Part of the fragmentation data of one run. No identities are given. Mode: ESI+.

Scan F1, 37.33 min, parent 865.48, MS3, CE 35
Intense [30-100%]: 580.41 697.05 821.40 839.69 853.82
Moderate [5-30%]: 632.96 645.33 730.53 799.21 843.62

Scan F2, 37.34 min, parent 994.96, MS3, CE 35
Intense [30-100%]: 847.78 862.96 863.61 918.28 936.09 952.49 953.58 956.00 977.93 982.71

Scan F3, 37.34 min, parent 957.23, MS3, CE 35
Intense [30-100%]: 697.48 807.07 819.99 847.08 876.46 890.43 912.78 913.45 934.71 945.68

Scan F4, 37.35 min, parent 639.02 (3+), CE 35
Intense [30-100%]: 590.34 836.33
Moderate [5-30%]: 515.07 546.38 584.41 627.53 728.66 764.20 837.25 884.45

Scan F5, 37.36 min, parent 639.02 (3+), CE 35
Intense [30-100%]: 590.29 836.30
Moderate [5-30%]: 515.14 584.45 590.92 627.48 764.22 807.82 884.57 885.37

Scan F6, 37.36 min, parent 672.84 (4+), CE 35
Intense [30-100%]: 635.63 640.06 752.40 824.11 847.04 1998.62
Moderate [5-30%]: 659.56 853.08 1962.34 1992.58

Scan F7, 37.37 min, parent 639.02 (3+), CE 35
Intense [30-100%]: 590.37 836.33
Moderate [5-30%]: 546.46 584.27 627.32 674.31 764.30 827.25 837.26 884.78

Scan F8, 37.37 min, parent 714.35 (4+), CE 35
Intense [30-100%]: 865.50 893.83 903.25 1978.20
Moderate [5-30%]: 737.68 1929.53 1953.80 1970.94 1976.96 1996.77

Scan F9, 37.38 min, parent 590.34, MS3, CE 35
Intense [30-100%]: 451.59 532.88 541.33 546.49 547.27 557.91 578.58 579.68
Moderate [5-30%]: 468.50 514.96

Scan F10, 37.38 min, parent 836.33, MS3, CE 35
Intense [30-100%]: 546.67 674.48 720.39 754.65 771.99 787.69 818.36 819.28 826.99 827.75

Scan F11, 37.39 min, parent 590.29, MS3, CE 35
Intense [30-100%]: 532.94 541.23 578.36
Moderate [5-30%]: 480.08 482.40 514.96 546.32 547.38 561.49 576.68

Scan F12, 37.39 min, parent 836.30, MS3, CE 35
Intense [30-100%]: 514.64 546.30 674.64 754.74 762.57 763.25 771.45 787.62 818.68 827.67

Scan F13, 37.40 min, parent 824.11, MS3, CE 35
Intense [30-100%]: 671.43 702.56 719.14 737.17 746.54 752.89 756.65 781.26 800.51 811.87

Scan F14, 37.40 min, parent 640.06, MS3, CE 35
Intense [30-100%]: 594.39 597.98 627.00
Moderate [5-30%]: 376.32 551.24 574.59 586.43 620.38 624.73 631.21

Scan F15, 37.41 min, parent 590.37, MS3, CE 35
Intense [30-100%]: 515.04 533.32 539.25 541.15 546.52 547.54 578.30
Moderate [5-30%]: 450.92 479.99 483.80

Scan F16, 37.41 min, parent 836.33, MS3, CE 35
Intense [30-100%]: 674.46 787.55 818.83 827.79
Moderate [5-30%]: 546.40 629.73 761.72 762.50 771.62 809.97

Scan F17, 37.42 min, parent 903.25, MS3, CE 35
Intense [30-100%]: 658.02 678.96 789.44 833.32 853.45 865.69 866.56 870.53 883.12
Moderate [5-30%]: 661.31

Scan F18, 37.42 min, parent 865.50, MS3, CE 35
Intense [30-100%]: 531.83 632.90 643.99 666.11 688.77 697.33 821.91 823.51 832.53 854.03

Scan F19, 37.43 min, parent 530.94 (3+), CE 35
Intense [30-100%]: 475.22 507.59 638.46 639.07 712.18
Moderate [5-30%]: 713.01 760.70
Faint [0-5%]: 469.43 476.09 590.26

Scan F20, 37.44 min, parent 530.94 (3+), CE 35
Intense [30-100%]: 475.28 507.66 638.64 712.21
Moderate [5-30%]: 639.49 713.10 760.51
Faint [0-5%]: 316.03 501.89 761.30

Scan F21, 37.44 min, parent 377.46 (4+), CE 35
Intense [30-100%]: 445.61
Moderate [5-30%]: 365.73
Faint [0-5%]: 173.96 407.31 439.57 489.36

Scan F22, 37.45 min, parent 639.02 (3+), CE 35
Intense [30-100%]: 590.35 836.37
Moderate [5-30%]: 515.19 584.52 627.70 674.52 728.82 764.30 837.18 884.88

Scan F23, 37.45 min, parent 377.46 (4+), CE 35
Intense [30-100%]: 445.60
Faint [0-5%]: 407.16 439.78 489.23

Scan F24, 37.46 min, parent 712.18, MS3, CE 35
Intense [30-100%]: 581.65 590.29 638.60 702.92 703.55
Moderate [5-30%]: 572.91 618.48 630.63 647.35 694.81

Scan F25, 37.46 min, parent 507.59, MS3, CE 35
Intense [30-100%]: 217.12 245.15 426.02
Moderate [5-30%]: 244.18 265.63 326.46 449.52 471.30 475.90 495.89

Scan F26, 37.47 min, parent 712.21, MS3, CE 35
Intense [30-100%]: 638.57 702.90 703.71
Moderate [5-30%]: 473.23 581.91 592.64 618.42 620.34 639.58 647.66

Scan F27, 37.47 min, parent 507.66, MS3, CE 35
Intense [30-100%]: 217.35 218.13 244.93 402.42 426.35 476.12
Moderate [5-30%]: 245.97 262.01 464.57 471.35

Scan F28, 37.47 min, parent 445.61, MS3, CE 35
Intense [30-100%]: 407.23
Moderate [5-30%]: 187.00 342.97 383.51 390.32 433.74 439.53
Faint [0-5%]: 334.41 401.26 434.57

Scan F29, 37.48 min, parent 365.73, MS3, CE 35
Intense [30-100%]: 129.12 240.94 309.75 325.97 350.42

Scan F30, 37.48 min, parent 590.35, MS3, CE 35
Intense [30-100%]: 515.08 532.91 541.38 546.49 557.96
Moderate [5-30%]: 527.24 538.96 547.30 574.34 578.34

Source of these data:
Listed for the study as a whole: food metagenome, blank sample
Mass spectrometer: LTQ-FT (Thermo Fisher Scientific)
Sample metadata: organism: food metagenome; food: Pork hum
Study: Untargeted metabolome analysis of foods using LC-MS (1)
